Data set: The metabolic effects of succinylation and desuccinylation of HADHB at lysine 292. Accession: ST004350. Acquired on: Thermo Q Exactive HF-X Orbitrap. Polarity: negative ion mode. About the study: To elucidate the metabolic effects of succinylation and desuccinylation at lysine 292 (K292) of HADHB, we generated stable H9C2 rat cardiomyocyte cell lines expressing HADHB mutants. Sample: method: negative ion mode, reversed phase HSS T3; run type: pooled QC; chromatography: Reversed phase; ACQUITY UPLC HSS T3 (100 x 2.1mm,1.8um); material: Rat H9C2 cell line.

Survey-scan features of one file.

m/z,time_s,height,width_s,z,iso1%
170.8326,532,1.7e6,5,-,-
172.8300,532,1.1e6,7,-,-
137.9857,532,6.9e5,11,-,-
158.8456,532,5.2e5,6,-,-
180.9890,532,4.6e5,7,-,-
162.8382,532,6.0e6,34,-,-
164.8349,532,2.1e6,6,-,-
168.8354,532,1.0e6,5,-,-
323.0273,532,9.5e5,13,-,-
794.5481,532,6.6e5,4,-,-
253.0919,532,6.3e5,34,-,-
103.0024,532,4.6e5,6,-,-
197.8078,533,4.2e6,7,-,-
195.8101,533,3.3e6,7,-,-
179.9091,533,1.6e6,6,-,-
255.8219,533,1.0e6,5,-,-
257.8189,533,7.6e5,8,-,-
115.9196,533,7.2e5,6,-,-
243.8991,533,6.8e5,13,-,-
115.0582,533,5.6e5,10,-,-
133.0130,533,5.2e5,28,-,-
199.8043,534,1.9e6,7,-,-
155.8645,534,1.0e6,4,-,-
203.8851,534,6.0e5,12,-,-
156.9435,534,4.9e5,13,-,-
177.9117,535,4.0e6,6,-,-
134.8935,535,3.7e6,6,-,-
153.8677,535,1.4e6,5,-,-
119.9459,535,1.0e6,10,-,-
179.8405,535,9.2e5,7,-,-
225.9328,535,8.5e5,28,-,-
161.9127,535,7.0e5,4,-,-
133.0498,535,6.2e5,28,-,-
236.8874,535,5.3e5,26,-,-
174.9332,535,5.0e5,4,-,-
135.8937,535,4.5e5,3,-,-
146.9652,535,5.7e6,13,-,-
99.9247,535,3.4e6,9,-,-
216.8531,535,1.5e6,7,-,-
529.9480,535,1.1e6,20,-,-
136.8908,535,1.1e6,6,-,-
143.9902,535,1.0e6,12,-,-
219.8545,535,9.8e5,7,-,-
221.8523,535,8.8e5,8,-,-
198.9311,535,8.3e5,8,-,-
141.9349,535,7.0e5,9,-,-
199.9622,535,6.9e5,7,-,-
627.9200,535,6.8e5,15,-,-
274.4725,535,6.5e5,16,-,-
392.1200,535,6.4e5,28,-,-
294.9804,535,6.2e5,22,-,-
100.9248,535,4.9e5,5,-,-
131.9147,535,4.8e5,4,-,-
196.8940,536,3.3e6,30,1,13
563.9490,536,7.8e5,16,-,-
181.9462,536,5.1e5,23,-,-
332.8992,537,1.3e6,22,-,-
506.9175,537,8.2e5,21,-,-
174.8861,537,7.3e5,13,-,-
262.9592,537,7.0e5,12,-,-
165.0182,537,6.2e5,20,-,-
283.4690,537,5.0e5,19,-,-
294.4805,538,3.4e6,18,-,-
523.9428,538,1.1e6,24,-,-
292.9300,538,5.1e5,8,-,-
366.9241,538,4.9e5,26,-,-
261.9612,538,2.3e6,22,-,-
154.9739,538,7.4e5,36,-,-
156.9245,538,6.4e5,43,-,-
611.9478,538,6.4e5,13,-,-
396.9822,539,4.6e5,11,-,-
181.0086,540,5.5e6,36,1,6
282.9657,540,3.7e6,20,-,-
116.9170,540,9.0e5,19,-,-
290.9329,540,6.0e5,28,-,-
313.4572,541,1.1e6,21,-,-
161.8745,541,4.8e5,14,-,-
524.9289,541,2.4e6,31,-,-
159.8778,541,7.9e5,8,-,-
116.9199,541,5.9e5,5,-,-
186.8555,541,4.8e5,13,-,-
158.8455,541,4.7e5,28,-,-
142.9893,541,4.6e5,16,-,-
235.9494,542,1.2e6,16,-,-
292.9132,542,1.1e6,29,-,-
210.8997,542,6.2e5,18,-,-
312.4641,542,5.0e5,16,-,-
187.8598,543,3.4e6,20,-,-
273.4743,543,2.4e6,22,-,-
140.9941,543,1.8e6,38,-,-
144.1099,543,1.3e6,55,-,-
214.8792,543,1.1e6,17,-,-
301.9435,543,9.2e5,11,-,-
406.9370,543,7.6e5,18,-,-
300.4343,543,4.5e5,7,-,-
189.8572,544,2.0e6,22,-,-
255.0285,544,5.6e5,38,-,-
121.0384,544,4.9e5,31,-,-
380.3202,544,4.6e5,4,-,-
372.9878,544,4.6e5,6,-,-
212.0745,544,4.5e5,10,-,-
138.9978,544,1.4e6,36,-,-
211.9049,544,1.2e6,16,-,-
364.9259,544,1.1e6,26,-,-
214.9054,544,5.1e5,51,-,-
248.8655,544,5.0e5,36,-,-
116.9370,545,9.1e5,7,-,-
384.8700,545,5.6e5,23,-,-
213.0173,545,5.1e5,19,-,-
230.8679,546,7.9e5,20,-,-
422.9326,546,6.2e5,32,-,-
340.8809,546,4.6e5,14,-,-
302.5327,546,1.1e6,19,-,-
271.9394,546,7.5e5,37,-,-
549.9599,547,5.0e5,13,-,-
310.8345,548,9.5e5,19,-,-
576.9063,548,7.0e5,29,-,-
208.9137,548,4.8e5,25,-,-
279.4497,549,5.1e5,28,-,-
289.0092,550,1.5e6,22,2,19
224.8389,550,5.1e5,18,-,-
163.0917,550,4.8e5,40,-,-
308.9574,551,2.1e6,38,-,-
222.8418,551,7.7e5,34,-,-
188.8619,552,9.6e5,36,-,-
627.9200,552,4.4e5,10,-,-
216.8769,552,4.6e5,4,-,-
83.0239,553,2.3e6,8,-,-
284.8424,553,9.0e5,27,-,-
218.9591,553,5.3e5,32,-,-
160.1410,554,1.1e6,57,-,-
309.4583,554,4.7e5,35,-,-
96.9756,556,1.1e6,29,-,-
252.4900,560,1.1e6,43,-,-
85.0283,561,8.5e5,41,-,-
392.4160,561,5.9e5,13,-,-
119.0380,561,5.1e5,10,-,-
83.0241,565,4.1e6,11,-,-
82.0286,569,7.4e5,13,-,-
91.0289,569,6.3e5,8,-,-
83.0241,573,6.4e6,9,1,5
90.0266,576,1.5e6,44,-,-
96.9753,579,9.3e5,12,-,-
